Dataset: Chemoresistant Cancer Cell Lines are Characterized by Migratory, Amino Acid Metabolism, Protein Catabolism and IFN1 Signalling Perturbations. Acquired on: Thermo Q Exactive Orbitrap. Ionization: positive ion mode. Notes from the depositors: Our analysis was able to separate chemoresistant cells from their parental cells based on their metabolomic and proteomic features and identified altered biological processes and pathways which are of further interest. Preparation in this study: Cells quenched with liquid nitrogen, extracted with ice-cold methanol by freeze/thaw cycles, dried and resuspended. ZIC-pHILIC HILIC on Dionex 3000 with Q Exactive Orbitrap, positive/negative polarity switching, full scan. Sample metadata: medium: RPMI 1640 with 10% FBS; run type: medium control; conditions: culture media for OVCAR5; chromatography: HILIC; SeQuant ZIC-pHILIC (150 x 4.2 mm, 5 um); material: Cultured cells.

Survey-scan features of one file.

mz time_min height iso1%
407.043 18.71 1.3e6 -
238.092 18.71 1.2e6 -
209.915 18.71 7.0e5 -
681.516 18.74 1.3e6 -
272.008 18.74 5.9e5 -
297.057 18.74 5.2e5 -
696.537 18.75 1.8e6 -
211.065 18.75 1.6e6 -
295.974 18.75 8.4e5 -
297.971 18.75 5.8e5 -
212.067 18.75 5.6e5 -
144.917 18.75 4.7e5 -
147.028 18.77 1.6e6 -
144.938 18.78 1.2e6 -
288.253 18.78 1.2e6 -
129.018 18.78 1.1e6 -
335.809 18.78 4.8e5 -
313.034 18.78 4.6e5 -
193.034 18.80 2.5e6 -
139.003 18.80 1.3e6 -
340.217 18.80 7.6e5 -
256.030 18.80 6.1e5 -
194.085 18.80 5.4e5 -
146.932 18.80 5.3e5 -
175.024 18.81 1.2e6 -
144.959 18.84 1.6e6 -
133.028 18.84 9.9e5 -
248.022 18.84 9.9e5 -
697.540 18.87 9.4e5 -
218.974 18.87 6.8e5 -
146.992 18.89 1.6e6 -
277.229 18.89 1.1e6 -
123.055 18.89 9.3e5 -
104.959 18.89 6.4e5 -
252.977 18.89 5.7e5 -
212.116 18.89 5.7e5 -
104.107 18.90 2.6e6 -
283.818 18.90 1.5e6 -
144.105 18.90 1.0e6 -
146.957 18.90 7.1e5 -
340.302 18.90 6.4e5 -
146.985 18.92 2.9e6 -
209.165 18.92 6.6e5 -
142.938 18.93 7.5e5 -
144.963 18.95 2.1e6 -
144.967 18.96 1.8e6 -
257.151 18.96 1.1e6 -
349.766 18.96 6.4e5 -
145.005 18.98 2.4e6 -
147.004 18.98 1.2e6 -
391.284 18.98 7.9e5 -
400.244 18.99 4.9e5 -
230.990 19.01 1.4e6 -
104.071 19.01 1.0e6 -
104.107 19.03 2.9e6 -
145.027 19.03 1.3e6 -
422.744 19.03 6.9e5 -
407.043 19.03 6.4e5 -
331.813 19.03 4.8e5 -
234.077 19.06 1.7e6 -
106.086 19.07 1.3e6 -
343.306 19.07 5.3e5 -
144.102 19.09 5.4e5 -
455.349 19.10 2.5e6 -
475.326 19.10 1.8e6 -
146.968 19.10 1.2e6 -
498.402 19.10 8.1e5 -
110.071 19.10 6.9e5 -
151.861 19.16 4.6e5 -
236.998 19.19 5.8e5 -
144.963 19.21 2.4e6 -
146.960 19.21 1.0e6 -
146.996 19.21 8.4e5 -
413.288 19.21 7.6e5 -
316.155 19.22 5.8e5 -
395.215 19.32 4.7e5 -
330.124 19.33 5.1e5 -
145.001 19.35 3.1e6 -
144.967 19.35 2.2e6 -
147.000 19.35 1.4e6 -
146.964 19.35 8.6e5 -
100.112 19.35 5.6e5 -
340.327 19.35 4.8e5 -
476.330 19.36 5.0e5 -
340.302 19.38 6.7e5 -
195.122 19.38 6.5e5 -
418.291 19.38 6.5e5 -
250.051 19.38 4.7e5 -
387.249 19.39 9.8e5 -
142.948 19.42 1.4e6 -
259.025 19.45 5.2e5 -
351.250 19.47 1.9e6 -
120.982 19.48 9.4e5 -
145.007 19.51 4.7e5 -
701.492 19.56 8.0e5 -
150.112 19.56 5.6e5 -
462.351 19.61 4.7e5 -
146.996 19.67 9.9e5 -
211.913 19.67 6.6e5 -
146.961 19.67 6.5e5 -
164.930 19.67 5.6e5 -
375.239 19.67 5.6e5 -
217.950 19.70 5.6e5 -
144.960 19.74 9.3e5 -
145.008 19.74 5.3e5 -
100.112 19.82 5.1e5 -
128.953 19.83 6.3e5 -
145.030 19.87 9.3e5 -
147.002 19.87 8.5e5 -
146.971 19.87 6.8e5 -
123.964 19.88 3.1e6 -
145.004 19.88 2.0e6 -
146.962 19.88 7.0e5 -
340.302 19.90 5.7e5 -
145.001 19.91 1.6e6 -
188.176 19.91 1.2e6 -
599.402 19.93 1.5e6 52
702.495 19.97 4.7e5 -
97.991 19.99 1.4e6 -
97.991 20.05 1.5e6 -
343.306 20.12 5.3e5 -
144.959 20.17 1.1e6 -
106.086 20.22 1.1e6 -
145.001 20.23 1.9e6 -
144.967 20.23 1.7e6 -
144.933 20.35 4.7e5 -
145.030 20.40 6.8e5 -
176.148 20.40 6.6e5 -
122.980 20.43 4.8e5 -
144.963 20.45 1.2e6 -
145.026 20.45 6.1e5 -
146.961 20.45 5.8e5 -
147.113 20.45 5.0e5 -
145.004 20.48 1.3e6 -
147.003 20.48 6.0e5 -
146.964 20.48 5.8e5 -
144.938 20.49 6.5e5 -
104.107 20.51 2.8e6 -
340.302 20.52 5.1e5 -
89.071 20.52 4.8e5 -
123.040 20.58 5.2e5 -
97.991 20.60 1.5e6 -
205.155 20.63 1.3e6 -
97.991 20.66 1.6e6 -
164.982 20.68 1.0e6 -
144.934 20.68 5.4e5 -
147.002 20.71 5.4e5 -
97.991 20.77 1.6e6 -
130.086 20.80 5.0e5 -
144.960 20.82 1.4e6 -
145.005 20.83 9.5e5 -
145.029 20.83 6.2e5 -
147.000 20.83 4.7e5 -
145.001 20.85 9.7e5 -
106.086 20.86 8.8e5 -
147.113 20.86 6.8e5 -
218.984 20.89 7.5e5 -
97.991 20.92 1.5e6 -
144.935 20.95 5.9e5 -
145.026 21.02 5.7e5 -
144.964 21.03 7.9e5 -
191.139 21.08 7.1e5 -
146.165 21.09 1.5e6 -
146.971 21.09 5.7e5 -
133.106 21.11 7.3e5 -
144.967 21.12 7.4e5 -
345.188 21.12 4.6e5 -
177.087 21.14 3.4e6 -
174.124 21.14 1.1e6 -
246.181 21.15 1.6e6 11
177.061 21.15 5.3e5 -
155.079 21.17 2.9e6 7
134.094 21.17 9.6e5 -
160.181 21.17 7.0e5 -
344.185 21.19 3.3e6 -
144.960 21.19 8.1e5 -
212.073 21.19 6.5e5 -
133.078 21.19 5.5e5 -
133.114 21.23 6.7e5 -
145.005 21.31 9.7e5 -
146.993 21.31 5.4e5 -
97.991 21.39 1.4e6 -
144.960 21.43 9.6e5 -
139.018 21.45 2.0e6 -
97.991 21.45 1.6e6 -
166.980 21.45 7.3e5 -
188.140 21.45 6.0e5 -
141.114 21.53 1.6e6 -
142.948 21.54 6.6e5 -
162.985 21.56 1.9e6 -
218.984 21.56 8.0e5 -
145.005 21.70 6.0e5 -
226.086 21.79 6.4e5 -
189.135 21.81 7.7e5 -
250.052 21.84 4.8e5 -
129.102 21.85 1.4e6 10
148.110 21.85 1.1e6 -
191.077 21.85 4.8e5 -
169.095 21.87 3.2e6 6
293.218 21.87 2.3e6 16
